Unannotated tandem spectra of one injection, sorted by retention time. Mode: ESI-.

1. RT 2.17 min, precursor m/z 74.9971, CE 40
major (30-100%):
59.967

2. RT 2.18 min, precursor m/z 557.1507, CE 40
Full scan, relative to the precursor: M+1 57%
minor (0-10%):
51.033 52.922 231.196 345.039
major (30-100%):
99.926 200.859

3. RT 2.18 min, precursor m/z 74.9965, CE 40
major (30-100%):
279.487 323.335 455.825 541.743 1203.202

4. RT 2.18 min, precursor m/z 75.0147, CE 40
major (30-100%):
65.833

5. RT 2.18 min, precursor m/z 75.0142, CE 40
major (30-100%):
59.967

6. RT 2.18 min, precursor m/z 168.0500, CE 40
minor (0-10%):
68.995 69.999 79.957 81.961 82.961 123.008 125.096
moderate (10-30%):
153.007
major (30-100%):
81.953 168.049

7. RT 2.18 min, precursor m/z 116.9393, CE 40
major (30-100%):
99.926

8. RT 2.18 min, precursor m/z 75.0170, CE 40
major (30-100%):
59.967

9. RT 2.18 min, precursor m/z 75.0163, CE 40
major (30-100%):
59.967

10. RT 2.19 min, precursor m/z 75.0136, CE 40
major (30-100%):
60.379 60.569 64.328 67.256 69.875 70.444 71.169

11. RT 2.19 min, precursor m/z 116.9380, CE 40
major (30-100%):
99.926

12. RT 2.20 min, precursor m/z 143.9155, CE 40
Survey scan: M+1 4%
minor (0-10%):
143.916
major (30-100%):
99.926

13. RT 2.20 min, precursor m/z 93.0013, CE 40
moderate (10-30%):
65.039
major (30-100%):
73.011 74.991 76.988 93.002

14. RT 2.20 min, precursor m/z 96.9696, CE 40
moderate (10-30%):
78.967 96.970
major (30-100%):
78.959

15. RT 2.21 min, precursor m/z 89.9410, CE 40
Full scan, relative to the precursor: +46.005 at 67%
minor (0-10%):
74.991
major (30-100%):
89.941

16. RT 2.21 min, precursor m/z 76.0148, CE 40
minor (0-10%):
70.468 71.480
major (30-100%):
76.012

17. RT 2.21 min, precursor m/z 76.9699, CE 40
minor (0-10%):
53.083 56.750 65.116 73.823
moderate (10-30%):
59.985
major (30-100%):
76.970

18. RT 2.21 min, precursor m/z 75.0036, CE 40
major (30-100%):
59.484

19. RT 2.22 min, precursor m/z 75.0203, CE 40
major (30-100%):
59.967 60.288

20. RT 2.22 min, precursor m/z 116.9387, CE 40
major (30-100%):
99.926

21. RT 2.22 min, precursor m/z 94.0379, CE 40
minor (0-10%):
66.035 74.011 75.990
major (30-100%):
76.970 94.038

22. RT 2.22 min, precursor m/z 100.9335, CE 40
minor (0-10%):
56.996 68.998
moderate (10-30%):
57.034
major (30-100%):
100.934

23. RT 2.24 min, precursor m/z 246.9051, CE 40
minor (0-10%):
232.744 233.769
major (30-100%):
246.905

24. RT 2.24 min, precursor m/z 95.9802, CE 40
minor (0-10%):
78.959
major (30-100%):
77.970 95.980

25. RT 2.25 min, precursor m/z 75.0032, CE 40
major (30-100%):
57.757

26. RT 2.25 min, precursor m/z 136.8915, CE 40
minor (0-10%):
93.035 99.926 108.021 109.942 110.945 111.937 113.926 126.117
major (30-100%):
136.892

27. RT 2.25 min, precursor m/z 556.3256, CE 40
major (30-100%):
78.959 255.233 304.287 377.875

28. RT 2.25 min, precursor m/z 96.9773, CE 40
moderate (10-30%):
78.967 96.977
major (30-100%):
78.959

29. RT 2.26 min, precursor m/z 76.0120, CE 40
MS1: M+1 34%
minor (0-10%):
52.129 53.255 56.102 58.243 59.800 60.215 63.310 66.933 68.241
major (30-100%):
76.012

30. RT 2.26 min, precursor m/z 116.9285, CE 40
major (30-100%):
100.926

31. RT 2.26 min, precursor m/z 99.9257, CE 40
minor (0-10%):
58.030 73.061
major (30-100%):
99.926

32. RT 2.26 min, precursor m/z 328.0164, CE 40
minor (0-10%):
99.926 234.415
major (30-100%):
116.929

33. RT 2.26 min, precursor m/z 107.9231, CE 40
minor (0-10%):
100.926
major (30-100%):
99.926

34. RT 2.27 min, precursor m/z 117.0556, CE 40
minor (0-10%):
100.926
major (30-100%):
99.926

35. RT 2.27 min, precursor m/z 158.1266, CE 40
minor (0-10%):
59.014 84.964 117.929 139.910 141.891
major (30-100%):
158.127

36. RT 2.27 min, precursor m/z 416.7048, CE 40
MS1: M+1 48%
minor (0-10%):
99.926 199.872 216.878
major (30-100%):
116.928 199.851 216.854

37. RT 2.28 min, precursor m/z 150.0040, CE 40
minor (0-10%):
79.963 91.019 93.034 96.969 136.016
major (30-100%):
78.959 150.004

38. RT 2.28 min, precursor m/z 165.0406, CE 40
minor (0-10%):
74.991 78.959 91.022 93.001 147.893 150.032
moderate (10-30%):
121.029 165.041
major (30-100%):
79.957 149.009

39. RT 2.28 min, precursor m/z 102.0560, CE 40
minor (0-10%):
61.942 74.903
major (30-100%):
73.029 102.056

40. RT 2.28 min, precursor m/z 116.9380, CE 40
major (30-100%):
99.926

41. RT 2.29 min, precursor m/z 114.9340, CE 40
minor (0-10%):
71.014 71.050
moderate (10-30%):
97.931
major (30-100%):
114.935

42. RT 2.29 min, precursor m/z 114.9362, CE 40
minor (0-10%):
67.017 71.050 99.925
moderate (10-30%):
97.931
major (30-100%):
114.935

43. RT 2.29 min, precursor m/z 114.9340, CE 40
minor (0-10%):
71.050 99.926
moderate (10-30%):
97.931
major (30-100%):
114.935

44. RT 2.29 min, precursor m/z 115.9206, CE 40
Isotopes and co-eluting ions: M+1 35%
major (30-100%):
99.926 115.921

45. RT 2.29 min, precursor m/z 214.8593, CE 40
minor (0-10%):
97.931 99.926
major (30-100%):
114.934 116.928 197.857 214.859

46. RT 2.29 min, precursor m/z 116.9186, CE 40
major (30-100%):
99.926

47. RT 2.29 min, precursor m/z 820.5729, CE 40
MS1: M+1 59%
minor (0-10%):
163.017 179.012 699.500
moderate (10-30%):
152.996 304.281 419.256
major (30-100%):
78.959 125.001 255.233 281.248

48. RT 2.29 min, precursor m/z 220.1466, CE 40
minor (0-10%):
55.036 55.044 55.047 107.981 117.929 118.927 148.053 202.851
major (30-100%):
205.123 220.147

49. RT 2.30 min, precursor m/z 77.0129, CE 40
minor (0-10%):
58.110 58.308 60.764
moderate (10-30%):
53.887
major (30-100%):
59.985 77.013

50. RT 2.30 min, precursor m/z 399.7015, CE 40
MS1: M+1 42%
minor (0-10%):
99.926 116.928 230.802 399.701
major (30-100%):
199.851

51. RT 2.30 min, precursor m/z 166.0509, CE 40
minor (0-10%):
68.996 80.965 136.053
major (30-100%):
79.957 166.054

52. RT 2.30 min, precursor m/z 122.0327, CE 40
moderate (10-30%):
62.055
major (30-100%):
91.939 94.030 94.038 122.033

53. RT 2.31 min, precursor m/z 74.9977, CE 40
minor (0-10%):
103.343 127.615 185.447 186.153 216.178 278.456 374.113
major (30-100%):
75.009

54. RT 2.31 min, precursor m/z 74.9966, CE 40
major (30-100%):
58.315 60.549 61.803 68.260

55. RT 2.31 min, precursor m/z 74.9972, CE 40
major (30-100%):
59.967

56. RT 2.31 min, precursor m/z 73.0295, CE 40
minor (0-10%):
72.993
major (30-100%):
73.029

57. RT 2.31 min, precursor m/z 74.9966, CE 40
major (30-100%):
55.648 66.089 71.393

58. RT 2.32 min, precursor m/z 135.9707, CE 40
minor (0-10%):
80.965
major (30-100%):
109.942 135.971

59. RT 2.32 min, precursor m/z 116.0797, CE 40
major (30-100%):
99.926

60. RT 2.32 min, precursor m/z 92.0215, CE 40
minor (0-10%):
59.967 60.967 65.014 75.962
moderate (10-30%):
74.991 75.994 92.020
major (30-100%):
75.990

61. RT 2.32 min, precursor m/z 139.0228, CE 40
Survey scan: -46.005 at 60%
minor (0-10%):
56.942 78.959 94.990 96.960 98.916 112.938
major (30-100%):
109.025 115.921 139.024

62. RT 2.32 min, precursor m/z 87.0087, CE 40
minor (0-10%):
87.009
major (30-100%):
87.045

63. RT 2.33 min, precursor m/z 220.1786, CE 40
minor (0-10%):
55.036 55.039 55.044 117.929 118.926 134.068 148.053 202.851
moderate (10-30%):
205.123
major (30-100%):
220.179

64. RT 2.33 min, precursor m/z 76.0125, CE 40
minor (0-10%):
58.918
major (30-100%):
76.012

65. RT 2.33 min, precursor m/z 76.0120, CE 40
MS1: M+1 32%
moderate (10-30%):
68.515 69.268
major (30-100%):
76.012

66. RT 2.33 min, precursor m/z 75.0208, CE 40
major (30-100%):
55.602 60.774 61.418 69.949

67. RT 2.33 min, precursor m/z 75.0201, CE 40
minor (0-10%):
87.797 102.320 194.861
major (30-100%):
75.009

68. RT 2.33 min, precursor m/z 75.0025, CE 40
major (30-100%):
59.967

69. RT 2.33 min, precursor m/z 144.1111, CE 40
minor (0-10%):
100.926
moderate (10-30%):
144.111
major (30-100%):
99.926

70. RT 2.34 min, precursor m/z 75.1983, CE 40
minor (0-10%):
139.456 242.560 249.593
major (30-100%):
75.009

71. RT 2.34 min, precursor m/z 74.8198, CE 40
major (30-100%):
71.691

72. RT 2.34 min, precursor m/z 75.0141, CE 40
major (30-100%):
53.887 67.233

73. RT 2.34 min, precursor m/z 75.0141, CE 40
major (30-100%):
53.764 56.754 59.469 72.780

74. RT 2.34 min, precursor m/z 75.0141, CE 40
major (30-100%):
59.967

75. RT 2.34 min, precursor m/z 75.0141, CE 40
major (30-100%):
54.036 59.967

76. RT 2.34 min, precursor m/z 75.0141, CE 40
major (30-100%):
59.967

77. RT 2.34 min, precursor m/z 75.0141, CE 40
major (30-100%):
59.967

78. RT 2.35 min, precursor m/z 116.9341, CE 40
major (30-100%):
99.926

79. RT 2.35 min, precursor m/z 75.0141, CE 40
major (30-100%):
51.209 52.792 53.841 55.295 56.281 57.930 62.355 63.704 64.998 70.385

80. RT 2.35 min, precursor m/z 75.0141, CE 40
major (30-100%):
67.317 69.509 71.608

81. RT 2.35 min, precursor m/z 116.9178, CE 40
major (30-100%):
99.926

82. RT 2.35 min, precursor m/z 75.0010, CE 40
major (30-100%):
59.967

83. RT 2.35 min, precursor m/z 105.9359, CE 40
minor (0-10%):
64.019 65.014
moderate (10-30%):
78.959
major (30-100%):
105.936

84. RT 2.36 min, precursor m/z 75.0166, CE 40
major (30-100%):
51.144

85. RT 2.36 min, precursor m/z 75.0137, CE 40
minor (0-10%):
74.887
major (30-100%):
75.009

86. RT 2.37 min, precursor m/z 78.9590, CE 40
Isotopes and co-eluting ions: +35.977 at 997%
minor (0-10%):
53.918
major (30-100%):
78.959

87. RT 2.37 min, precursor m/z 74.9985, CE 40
major (30-100%):
54.617 55.487 59.967 67.014

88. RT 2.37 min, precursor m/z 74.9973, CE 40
major (30-100%):
59.967

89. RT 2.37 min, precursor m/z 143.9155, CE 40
moderate (10-30%):
143.915
major (30-100%):
99.926

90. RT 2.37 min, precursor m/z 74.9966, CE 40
major (30-100%):
58.549 60.024

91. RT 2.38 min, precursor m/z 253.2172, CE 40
minor (0-10%):
112.153 155.093
major (30-100%):
253.217

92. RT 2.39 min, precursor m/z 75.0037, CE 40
major (30-100%):
59.967

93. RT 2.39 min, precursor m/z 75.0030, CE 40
major (30-100%):
55.819 73.466

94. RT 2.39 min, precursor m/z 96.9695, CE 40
minor (0-10%):
76.970
moderate (10-30%):
96.969
major (30-100%):
78.959 78.967

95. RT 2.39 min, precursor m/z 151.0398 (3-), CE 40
minor (0-10%):
78.959 92.027 107.050
moderate (10-30%):
80.963 91.019 93.035 119.014 121.029
major (30-100%):
136.016 151.040

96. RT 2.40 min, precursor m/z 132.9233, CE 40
minor (0-10%):
73.029 73.950 83.050 103.933 115.003 117.918
moderate (10-30%):
100.933
major (30-100%):
115.921

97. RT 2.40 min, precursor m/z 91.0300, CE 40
minor (0-10%):
59.967
major (30-100%):
74.991

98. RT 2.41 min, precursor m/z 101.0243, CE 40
major (30-100%):
57.034 101.024

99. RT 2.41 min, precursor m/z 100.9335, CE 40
minor (0-10%):
57.034
major (30-100%):
100.934

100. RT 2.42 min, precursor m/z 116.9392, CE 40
major (30-100%):
99.926

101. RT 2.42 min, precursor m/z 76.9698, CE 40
minor (0-10%):
59.967
moderate (10-30%):
59.985
major (30-100%):
76.970

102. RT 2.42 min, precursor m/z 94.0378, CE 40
minor (0-10%):
66.035 69.012 74.011 75.990 91.865
major (30-100%):
76.970 94.038

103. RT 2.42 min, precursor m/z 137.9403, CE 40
minor (0-10%):
80.027 91.019 92.027
moderate (10-30%):
111.937 137.940
major (30-100%):
108.022

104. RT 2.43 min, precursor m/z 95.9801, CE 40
minor (0-10%):
78.959
major (30-100%):
77.970 95.980

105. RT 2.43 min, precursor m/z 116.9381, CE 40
major (30-100%):
99.926

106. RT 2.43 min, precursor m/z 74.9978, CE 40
major (30-100%):
58.182 65.851

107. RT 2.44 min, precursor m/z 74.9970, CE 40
minor (0-10%):
80.107 100.559 118.631 121.717 164.450 181.421
moderate (10-30%):
230.669
major (30-100%):
75.009

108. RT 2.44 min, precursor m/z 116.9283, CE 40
major (30-100%):
100.926

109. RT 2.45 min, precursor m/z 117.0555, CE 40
minor (0-10%):
100.926
major (30-100%):
99.926

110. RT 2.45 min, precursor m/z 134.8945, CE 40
minor (0-10%):
91.055 93.035 99.926 107.050 109.942
major (30-100%):
134.895

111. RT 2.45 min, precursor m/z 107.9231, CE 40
minor (0-10%):
65.014 81.046
moderate (10-30%):
100.926
major (30-100%):
99.926

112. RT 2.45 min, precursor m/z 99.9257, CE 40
minor (0-10%):
58.030 89.035
major (30-100%):
99.926

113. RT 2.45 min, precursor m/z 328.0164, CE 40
minor (0-10%):
62.578 99.926
major (30-100%):
116.928

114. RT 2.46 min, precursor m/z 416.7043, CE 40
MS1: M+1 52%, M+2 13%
minor (0-10%):
99.926 216.879
major (30-100%):
116.928 199.851 216.854

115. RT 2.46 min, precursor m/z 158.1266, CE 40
minor (0-10%):
89.015 97.066 114.093 115.076 117.929 131.036 141.019 148.033
major (30-100%):
158.127

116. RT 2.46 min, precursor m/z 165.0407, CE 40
minor (0-10%):
74.990 91.022 93.001 93.034 137.025 150.032
moderate (10-30%):
121.029 165.041
major (30-100%):
79.957 149.009

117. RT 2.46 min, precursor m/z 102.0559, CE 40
minor (0-10%):
65.026 100.040
major (30-100%):
73.030 102.056

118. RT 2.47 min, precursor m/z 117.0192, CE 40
major (30-100%):
99.926

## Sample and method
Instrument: Thermo Q Exactive HF-X Orbitrap
Study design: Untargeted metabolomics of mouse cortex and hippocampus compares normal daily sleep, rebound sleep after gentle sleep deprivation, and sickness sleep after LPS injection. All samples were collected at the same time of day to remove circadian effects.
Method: data-dependent MS/MS, negative mode
Run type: pooled QC
Sample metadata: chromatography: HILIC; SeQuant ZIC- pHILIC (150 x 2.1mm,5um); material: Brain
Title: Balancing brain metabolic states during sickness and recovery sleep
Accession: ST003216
